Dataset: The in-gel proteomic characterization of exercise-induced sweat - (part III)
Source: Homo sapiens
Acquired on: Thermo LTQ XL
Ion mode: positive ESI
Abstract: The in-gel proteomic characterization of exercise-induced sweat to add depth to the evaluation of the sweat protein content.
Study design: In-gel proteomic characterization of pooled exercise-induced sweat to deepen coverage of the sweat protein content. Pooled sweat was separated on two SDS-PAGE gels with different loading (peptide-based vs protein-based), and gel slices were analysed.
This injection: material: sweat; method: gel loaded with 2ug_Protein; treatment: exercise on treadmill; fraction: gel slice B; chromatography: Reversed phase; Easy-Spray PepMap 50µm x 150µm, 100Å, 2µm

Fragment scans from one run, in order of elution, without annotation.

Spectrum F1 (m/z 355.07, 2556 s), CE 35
339.20:5 338.18:1 337.14:5 336.32:1 327.16:1 298.13:2 284.94:17 269.06:2 266.97:100

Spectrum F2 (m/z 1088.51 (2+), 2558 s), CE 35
1648.87:46 1647.63:40 1630.67:46 1629.67:45 1457.80:54 1456.88:56 1342.54:36 1264.62:36 1247.40:36 1227.69:53 1226.63:95 1071.31:40 1070.54:71 1056.90:47 1028.64:44 1026.68:66 987.98:41 966.73:47 930.94:59 929.57:49 911.55:81 902.72:50 816.46:88 701.39:46 630.41:65 551.34:54 530.39:35 529.36:100

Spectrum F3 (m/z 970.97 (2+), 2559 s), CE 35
1548.75:20 1420.81:13 1291.80:14 1179.08:46 1121.65:19 1120.62:48 1064.46:15 1063.39:35 991.49:30 957.00:13 954.28:28 953.42:35 952.55:15 950.58:18 905.22:100 899.29:13 897.13:19 896.31:73 887.73:17 882.42:17 879.68:15 878.45:60 849.24:27 848.47:40 840.60:18 839.77:37 821.25:15 774.70:18

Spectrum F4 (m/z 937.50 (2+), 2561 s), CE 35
1298.00:13 1296.85:40 1189.70:8 1188.59:27 1171.51:8 1170.46:21 1153.59:6 1152.62:15 1086.94:12 988.53:20 985.61:10 970.48:9 922.37:6 920.51:17 919.72:51 915.78:6 909.35:9 906.91:7 889.09:6 887.68:15 886.66:64 836.84:16 788.48:8 786.60:7 785.61:16 687.59:15 686.43:100 578.18:10

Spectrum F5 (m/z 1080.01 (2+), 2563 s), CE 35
1956.18:20 1884.39:24 1867.82:21 1741.92:22 1740.91:17 1740.21:19 1614.80:19 1608.47:20 1543.69:23 1428.73:43 1358.69:16 1357.57:50 1332.64:21 1248.40:21 1227.69:30 1226.56:100 1139.78:32 1062.61:35 1061.82:41 1056.73:38 1055.85:40 1027.77:31 1026.47:77 958.42:17 916.40:23 911.56:64 854.44:24 551.36:24

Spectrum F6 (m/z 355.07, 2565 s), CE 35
339.18:4 336.89:7 298.06:2 285.05:12 284.39:3 269.04:2 266.99:100

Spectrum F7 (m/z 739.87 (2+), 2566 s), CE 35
1304.49:18 1184.68:67 1120.43:15 1071.64:100 1019.32:23 1014.69:36 1013.07:12 1001.97:18 934.84:12 920.36:12 851.51:48 807.46:12 806.42:11 730.32:17 722.58:55 721.94:30 721.29:35 707.62:19 704.32:15 628.46:17 592.88:17 579.40:12 559.43:25 464.43:11 460.33:38 408.23:14 295.13:10 267.15:18

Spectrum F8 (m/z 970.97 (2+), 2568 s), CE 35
1548.98:29 1312.72:19 1291.79:17 1179.33:32 1149.54:20 1121.55:23 1120.56:56 1063.47:35 992.64:17 991.49:15 954.65:25 953.84:45 953.08:25 950.52:36 905.14:100 899.48:18 896.99:47 896.30:53 890.83:17 887.66:21 879.33:23 878.43:58 871.62:18 848.60:57 840.53:20 839.83:46 831.69:16 821.24:19

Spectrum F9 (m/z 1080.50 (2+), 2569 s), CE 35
1884.70:31 1740.94:23 1608.53:27 1543.77:34 1428.75:37 1358.70:28 1357.68:56 1248.53:32 1227.81:44 1226.69:100 1139.66:51 1133.40:22 1062.55:41 1061.72:42 1056.63:29 1055.72:64 1027.66:34 1026.62:89 1004.95:20 999.76:24 933.30:26 916.22:30 912.62:19 911.57:88 854.12:20 785.44:23 650.44:21 551.30:25

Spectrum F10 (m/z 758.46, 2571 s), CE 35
746.01:10 741.62:26 740.55:63 739.66:18 736.96:12 735.88:22 727.10:20 723.30:12 722.40:15 714.57:11 703.27:11 627.30:100 609.41:67 599.36:11 557.38:10 538.10:36 514.18:14 498.38:89 496.35:11 480.34:34 479.66:10 470.45:25 469.79:9 453.11:11 425.17:11 408.88:14 385.12:30 367.18:17

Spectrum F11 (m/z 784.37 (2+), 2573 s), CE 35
1393.60:11 1306.57:16 1234.68:21 1216.75:9 1143.61:16 1121.59:81 1103.69:20 1064.62:24 1014.64:14 996.42:12 977.50:23 851.40:35 833.50:16 830.52:36 767.41:12 766.43:28 765.38:9 738.35:15 720.24:17 717.36:59 691.42:20 682.51:10 617.84:7 572.36:100 554.30:32 447.07:13 425.28:26 334.09:14

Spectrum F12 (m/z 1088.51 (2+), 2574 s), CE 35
1647.84:66 1630.81:39 1629.67:42 1457.72:41 1456.81:72 1428.66:40 1373.79:35 1360.60:49 1247.40:40 1227.59:71 1226.57:88 1070.71:84 1028.71:38 1027.62:34 1026.51:90 987.91:53 966.28:54 931.75:51 930.82:86 929.53:65 912.59:35 911.51:76 902.64:82 816.44:91 701.54:53 630.40:77 551.38:58 529.25:100

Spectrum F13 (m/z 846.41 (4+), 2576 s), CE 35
1300.53:23 1241.91:13 1147.36:9 1119.43:16 1118.58:16 1080.00:9 984.55:11 867.30:41 861.32:80 838.07:10 837.22:9 834.16:12 832.64:11 830.21:11 829.44:21 828.46:51 826.98:12 825.79:10 824.70:18 817.62:10 816.63:11 815.75:9 813.94:9 802.99:10 785.47:19 784.43:100 746.38:26 392.92:12

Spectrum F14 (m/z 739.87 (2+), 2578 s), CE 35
1304.81:17 1184.77:71 1161.73:14 1120.28:17 1071.74:100 1047.74:10 1019.46:27 1017.62:10 1014.58:38 1001.46:19 935.64:14 851.59:60 729.93:15 728.48:10 722.96:13 722.32:60 721.39:36 712.52:17 679.30:12 672.12:14 628.24:19 592.88:32 579.29:14 559.50:24 460.33:47 408.21:19 359.29:20 267.21:12

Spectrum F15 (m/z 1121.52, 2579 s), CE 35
1107.98:12 1106.09:17 1104.66:46 1103.69:100 1102.83:71 1099.85:16 1098.76:18 1097.61:11 1094.84:9 1093.69:8 1092.66:23 1091.55:18 1090.60:11 1087.63:9 1086.60:13 1085.72:11 1080.65:19 1073.50:14 1029.52:9 1008.64:8 1007.69:17 991.49:10 977.74:11 960.66:17 954.19:9 951.99:9 868.51:8 425.25:15

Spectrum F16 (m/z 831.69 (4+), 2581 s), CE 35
1109.42:19 1108.63:15 1069.26:26 1060.75:20 1058.89:21 1058.29:31 1045.58:15 1027.71:16 1009.28:16 1002.38:39 1001.63:81 944.05:19 932.55:17 818.66:100 817.32:19 816.41:21 814.47:20 813.68:26 798.55:16 780.21:19 773.81:15 773.03:41 760.58:23 759.56:24 758.44:42 653.18:21 605.62:21 379.98:15

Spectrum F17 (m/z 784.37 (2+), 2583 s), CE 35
1393.60:5 1306.65:7 1234.75:9 1143.35:11 1125.47:5 1121.77:30 1103.56:7 1064.61:9 1014.31:9 977.47:15 851.27:19 833.44:5 830.47:16 775.24:5 774.42:5 767.59:9 766.47:21 765.52:9 738.31:9 720.20:5 717.41:26 691.39:8 669.57:5 572.33:100 554.30:17 447.16:6 425.37:8 289.06:5

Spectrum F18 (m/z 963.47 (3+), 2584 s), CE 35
1470.85:27 1418.62:50 1357.68:23 1329.68:25 1292.12:31 1234.93:16 1217.43:18 1203.72:16 1178.32:59 1121.81:53 1113.34:18 1083.86:31 1052.08:22 948.97:26 947.81:38 946.31:59 945.39:100 942.27:17 936.91:35 933.69:23 922.05:16 913.09:21 910.85:21 886.58:19 878.01:19 736.06:98 727.43:21 534.34:44

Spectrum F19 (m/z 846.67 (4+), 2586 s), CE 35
1300.24:11 1241.76:13 1200.28:10 1119.13:31 1069.92:9 1069.01:7 1046.72:10 1016.74:7 1011.12:6 867.26:64 861.31:69 837.32:10 834.12:22 829.65:22 828.63:44 827.68:9 817.69:7 816.14:8 815.30:8 814.29:6 810.35:8 805.76:8 800.71:6 785.38:21 784.40:100 746.23:18 701.77:7 392.48:7

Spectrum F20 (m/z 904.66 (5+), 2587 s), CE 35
1181.70:13 1144.05:12 1138.36:12 1094.27:100 1066.02:19 1044.45:13 1043.68:16 1029.53:12 1028.59:13 1027.83:21 989.58:13 892.24:12 890.30:19 889.48:10 888.65:13 887.44:51 886.42:34 882.24:24 873.41:11 858.51:28 857.30:11 853.88:10 826.62:10 806.62:11 788.46:12 776.40:14 694.72:12 685.83:17

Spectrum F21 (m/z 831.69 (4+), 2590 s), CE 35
1283.75:33 1060.33:26 1058.28:43 1009.92:32 1008.88:30 1002.30:31 1001.64:100 944.26:31 932.67:21 882.62:21 845.59:23 820.15:31 818.82:98 818.19:45 817.18:22 816.34:39 814.29:35 813.37:49 798.37:44 797.34:21 780.74:47 773.20:39 760.60:39 759.55:41 758.45:56 653.13:22 644.65:30 596.90:24

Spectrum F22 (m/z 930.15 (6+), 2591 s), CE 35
1220.53:38 1205.47:58 1200.86:57 1144.19:71 1138.16:48 1133.63:43 1110.68:46 1064.69:58 1063.82:41 1017.09:59 917.58:49 916.65:60 913.37:42 912.14:100 911.15:72 907.54:64 906.26:40 903.54:52 896.42:44 882.59:42 881.88:42 865.93:41 858.37:65 854.09:77 846.63:48 845.54:61 758.51:57 701.42:53

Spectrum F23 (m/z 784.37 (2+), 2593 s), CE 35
1393.71:7 1306.66:8 1234.75:13 1143.37:8 1121.57:36 1103.70:6 1064.64:12 1014.43:9 977.61:11 851.52:10 833.24:8 830.46:19 775.42:5 767.45:13 766.41:25 765.43:15 759.69:5 738.11:7 720.63:4 719.94:5 717.34:30 691.43:9 682.50:6 654.52:4 572.35:100 554.31:19 447.08:5 425.33:13

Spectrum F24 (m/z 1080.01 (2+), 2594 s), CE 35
1956.98:14 1885.78:25 1884.79:24 1614.67:17 1609.70:20 1543.82:34 1429.60:20 1428.60:43 1358.70:28 1357.70:39 1249.64:27 1229.00:17 1227.80:56 1226.71:100 1140.65:21 1139.65:28 1063.55:15 1062.20:27 1027.55:32 1026.57:90 933.48:18 916.42:14 915.44:16 912.70:19 911.72:54 854.53:17 650.45:13 551.42:32

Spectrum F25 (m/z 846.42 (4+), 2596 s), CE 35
1300.61:14 1242.11:9 1147.64:7 1119.62:8 1118.84:27 1069.85:8 1069.08:7 1009.14:6 984.58:8 867.40:42 861.43:67 855.45:6 837.87:8 831.96:7 829.48:18 828.50:37 825.70:7 824.72:11 816.31:8 814.79:7 811.50:6 803.81:6 800.49:9 798.60:7 785.49:28 784.43:100 746.31:18 713.43:7

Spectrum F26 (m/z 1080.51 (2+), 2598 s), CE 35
1614.80:20 1609.25:13 1543.76:26 1428.75:24 1357.79:45 1249.67:14 1248.51:23 1227.62:42 1226.67:100 1196.14:16 1139.65:27 1116.49:14 1062.52:49 1061.48:27 1056.55:15 1055.53:17 1038.78:16 1027.53:21 1026.49:57 1004.77:18 998.54:13 958.18:15 933.05:14 916.39:19 911.62:44 854.40:14 802.66:13 551.37:14

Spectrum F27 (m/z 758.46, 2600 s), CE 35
749.70:9 746.28:7 743.18:10 741.53:17 740.47:68 737.09:22 728.24:9 722.34:27 712.52:8 703.48:16 651.54:6 627.39:100 609.53:48 608.86:12 599.32:14 582.35:9 574.28:15 538.28:21 514.16:18 498.33:81 480.25:43 470.21:28 453.25:12 425.30:12 409.25:23 385.10:19 367.14:11 357.33:7

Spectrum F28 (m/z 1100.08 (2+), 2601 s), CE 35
1869.86:28 1868.85:31 1782.99:29 1781.90:91 1586.81:21 1471.68:26 1470.67:93 1373.68:55 1261.71:37 1260.66:72 1159.63:63 1085.56:37 1082.50:83 1081.60:27 1079.87:22 1078.99:28 1068.64:31 1067.59:46 1041.76:29 1040.69:100 999.56:44 998.81:73 939.56:47 828.73:27 826.50:23 729.50:94 701.57:31 418.20:37

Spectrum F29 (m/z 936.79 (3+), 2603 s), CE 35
1512.49:14 1331.70:27 1267.71:35 1232.08:37 1223.22:92 1214.29:20 1196.56:22 1187.67:18 1146.05:28 1119.55:22 1110.66:16 1080.64:61 1057.30:14 1030.98:20 925.12:23 920.63:22 919.59:100 918.68:46 915.81:38 914.64:22 911.38:14 909.59:17 908.43:60 903.22:14 891.90:16 849.37:15 845.73:15 649.48:21

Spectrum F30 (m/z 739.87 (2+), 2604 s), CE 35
1191.35:13 1184.72:70 1120.37:16 1071.73:68 1019.42:35 1014.74:39 1001.83:18 970.01:12 935.61:12 920.23:13 851.59:60 807.58:11 727.68:15 722.50:100 721.22:44 712.20:17 703.35:11 678.43:12 669.77:11 636.79:12 627.95:16 592.80:24 559.54:28 475.28:12 460.43:50 359.29:19 294.85:13 267.06:19

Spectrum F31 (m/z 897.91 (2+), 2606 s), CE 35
1349.68:5 1348.55:13 1330.62:12 1144.51:5 1105.49:6 1087.45:11 1069.51:5 1019.46:5 1018.48:14 1003.73:12 1001.46:14 1000.41:42 890.53:6 887.59:6 880.67:23 879.91:16 875.62:6 872.55:6 871.63:5 870.64:6 869.35:7 778.49:30 777.45:100 774.30:8 691.51:10 690.44:37 633.53:15 447.32:23

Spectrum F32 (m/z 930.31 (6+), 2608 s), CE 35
1205.84:50 1205.18:53 1200.55:33 1144.55:82 1138.61:100 1065.91:41 1064.79:54 1063.89:54 1037.62:37 1017.09:46 999.30:63 960.88:38 918.53:34 917.68:54 916.67:65 915.63:63 912.64:75 911.72:96 907.59:51 906.69:68 905.34:33 896.66:36 882.48:67 858.72:37 854.41:34 845.38:55 758.49:62 701.43:54

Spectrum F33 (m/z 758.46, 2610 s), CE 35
743.68:6 741.51:25 740.35:59 736.97:13 726.85:9 722.31:19 714.40:10 712.32:10 703.43:16 651.41:6 627.32:100 609.25:69 599.38:20 582.32:6 538.25:26 514.37:11 498.34:67 496.21:13 480.24:40 470.30:18 453.43:9 425.08:9 408.99:15 385.08:24 374.34:6 367.24:9 357.09:10 314.11:7

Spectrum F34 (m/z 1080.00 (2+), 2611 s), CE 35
1956.90:17 1955.73:16 1938.66:16 1885.79:17 1884.78:32 1866.83:18 1615.66:17 1543.59:28 1358.84:19 1357.73:36 1300.12:23 1248.40:31 1227.75:42 1226.72:100 1195.73:20 1139.69:32 1063.40:30 1062.40:50 1061.36:20 1056.54:21 1055.54:16 1027.46:28 1026.53:63 933.93:16 933.08:21 916.28:25 911.64:72 551.32:16

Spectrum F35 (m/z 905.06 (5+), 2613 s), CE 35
1232.29:13 1182.82:10 1181.83:12 1110.57:11 1094.33:100 1065.88:20 1044.52:15 1043.63:20 1037.70:15 1033.16:13 1029.22:19 1028.22:19 968.20:13 954.58:11 934.91:12 892.43:22 891.23:13 890.35:14 887.57:29 886.95:15 886.14:14 883.26:10 882.23:15 877.55:12 858.57:13 853.76:11 695.02:13 685.62:13

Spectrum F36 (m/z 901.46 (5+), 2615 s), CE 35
1144.39:17 1138.16:15 1110.58:19 1090.41:100 1089.76:5 1086.08:6 1066.51:5 1062.10:27 1057.81:8 1053.40:8 1033.75:19 1029.19:7 1001.10:12 996.50:5 972.81:7 968.46:9 962.60:5 961.52:21 889.40:8 883.50:5 882.31:30 877.79:8 875.60:7 874.98:6 870.99:6 858.50:28 854.23:11 846.62:4

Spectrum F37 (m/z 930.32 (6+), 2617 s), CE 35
1297.36:40 1205.72:81 1205.01:40 1201.15:46 1183.90:30 1182.68:31 1181.84:30 1144.39:77 1138.47:87 1133.93:40 1110.58:45 1064.62:34 1017.36:60 998.85:46 960.94:100 943.42:42 917.77:34 916.51:27 913.77:29 912.93:40 912.02:52 907.19:35 900.30:36 882.54:62 858.34:35 854.15:39 845.40:40 758.45:68

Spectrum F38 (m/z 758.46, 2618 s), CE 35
743.43:8 741.31:24 740.25:77 736.38:10 732.27:9 722.52:19 721.80:8 703.98:11 703.33:13 694.50:10 651.46:8 627.27:100 609.27:62 599.31:13 582.53:9 538.01:21 514.25:15 498.27:59 497.55:11 496.18:25 480.31:44 470.35:28 469.33:12 453.35:11 425.15:11 409.28:9 385.12:23 367.10:15

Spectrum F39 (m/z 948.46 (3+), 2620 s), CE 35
1307.35:17 1306.70:15 1298.13:1 1258.47:2 1229.53:1 1180.43:19 1123.00:6 1073.25:4 1015.52:1 993.35:1 937.37:1 936.26:1 931.28:2 930.52:4 921.92:2 920.71:2 913.25:2 898.52:1 895.33:2 891.75:1 877.36:1 875.21:1 873.18:1 872.46:2 871.71:100 865.92:2 793.47:1 600.27:1

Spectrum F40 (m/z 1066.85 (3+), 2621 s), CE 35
1512.89:19 1347.19:13 1340.53:56 1332.18:11 1322.15:11 1302.94:18 1292.60:14 1259.04:100 1230.48:15 1203.98:13 1199.66:11 1195.20:66 1194.50:85 1053.36:14 1049.61:36 1048.73:40 1047.98:16 1046.87:14 1045.25:15 1042.68:14 1034.39:14 1026.47:27 1021.69:20 1000.51:11 953.41:12 952.14:32 934.51:14 794.54:13

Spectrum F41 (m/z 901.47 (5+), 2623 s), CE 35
1144.33:20 1138.82:10 1138.11:11 1122.99:8 1110.55:17 1104.89:7 1091.35:9 1090.18:100 1086.55:8 1061.97:28 1057.71:15 1053.46:8 1033.69:13 1029.09:11 1000.83:14 996.42:10 968.16:13 961.56:21 889.06:11 886.31:11 883.34:12 882.17:33 877.90:14 875.30:20 871.34:12 858.35:21 854.16:22 846.53:7

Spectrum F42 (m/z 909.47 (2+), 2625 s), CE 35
1643.60:19 1529.60:66 1365.56:25 1364.51:96 1311.64:57 1236.67:41 1149.75:26 1083.73:19 1082.61:100 1039.57:33 1038.64:37 1037.65:21 1036.60:93 894.78:21 893.74:28 892.65:76 891.92:97 891.05:32 887.32:23 878.25:30 782.19:22 764.32:77 736.44:44 718.55:30 608.41:99 507.31:49 454.18:34 436.26:53

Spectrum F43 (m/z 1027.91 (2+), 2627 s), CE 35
988.17:100 671.38:2

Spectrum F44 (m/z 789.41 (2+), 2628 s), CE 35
1317.67:5 1163.62:9 1162.60:14 1049.71:7 1048.62:10 1041.62:6 936.61:36 935.54:100 810.76:5 780.00:4 774.25:4 772.40:8 771.36:11 768.89:5 707.45:7 677.32:5 675.10:5 643.33:25 627.43:5 626.38:19 625.36:15 615.34:6 608.40:5 598.44:6 537.35:8 513.40:9 512.42:6 424.21:5

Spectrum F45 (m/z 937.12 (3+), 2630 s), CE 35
1331.49:18 1296.59:17 1223.81:18 1223.20:33 1196.39:20 1121.29:21 1081.35:19 1080.63:29 955.91:15 921.43:18 920.43:31 919.39:100 918.59:82 917.39:19 914.74:31 912.63:15 909.69:31 908.56:75 906.15:22 905.41:15 901.57:17 889.92:21 885.66:16 849.39:15 790.41:14 773.57:16 676.00:16 649.34:14

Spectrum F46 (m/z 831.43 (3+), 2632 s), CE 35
1621.79:4 1461.95:5 1205.58:11 1161.89:12 1112.35:54 1055.83:90 999.64:48 999.02:80 990.35:7 963.77:100 955.33:5 954.47:4 890.19:42 871.54:5 801.42:6 782.46:10 774.88:9 741.92:5 714.36:9 701.10:10 644.56:14 635.72:13 571.73:6 567.33:13 516.44:11 496.23:10 436.42:7 383.09:6

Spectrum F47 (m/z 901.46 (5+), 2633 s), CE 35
1144.66:14 1143.97:13 1138.37:20 1132.59:8 1110.54:17 1090.36:100 1086.14:17 1074.61:9 1062.00:45 1057.70:11 1053.41:17 1033.73:22 1029.51:14 1001.10:13 968.49:10 963.99:9 962.57:8 961.62:27 889.49:21 886.77:8 883.37:16 882.18:29 879.54:8 877.93:11 875.41:17 870.92:19 858.49:28 853.97:22

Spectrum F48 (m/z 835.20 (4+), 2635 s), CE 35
1291.27:26 1247.36:16 1204.12:17 1065.80:19 1045.61:18 1009.45:42 1008.66:59 990.93:19 951.32:26 932.56:29 855.17:24 823.13:23 822.14:100 820.28:20 818.20:31 817.40:39 816.79:15 803.07:60 780.22:58 776.39:15 765.50:80 759.55:52 758.49:57 714.54:15 652.95:14 605.66:17 596.78:15 379.94:15

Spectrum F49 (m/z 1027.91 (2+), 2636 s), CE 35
1284.29:1 988.21:100 671.55:2

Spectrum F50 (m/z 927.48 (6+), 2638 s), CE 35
1291.14:24 1201.61:94 1200.91:37 1197.11:70 1179.64:33 1157.50:27 1144.37:47 1138.83:50 1138.14:38 1129.30:39 1110.65:55 1009.14:37 968.40:51 957.51:63 915.54:26 912.77:28 910.95:38 906.88:33 903.97:99 903.26:25 900.11:38 896.46:26 882.37:52 858.64:58 854.20:56 780.33:26 759.54:23 758.42:100

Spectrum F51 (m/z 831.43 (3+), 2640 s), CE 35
1621.83:4 1461.71:6 1206.77:3 1205.67:8 1162.38:5 1161.61:6 1112.39:47 1055.79:66 999.25:100 990.37:6 963.77:81 954.76:5 890.62:11 889.95:20 801.44:5 782.62:11 774.97:10 714.43:9 701.05:6 644.33:8 636.15:7 635.44:4 571.65:4 567.35:11 516.41:11 496.24:7 436.27:4 383.14:5
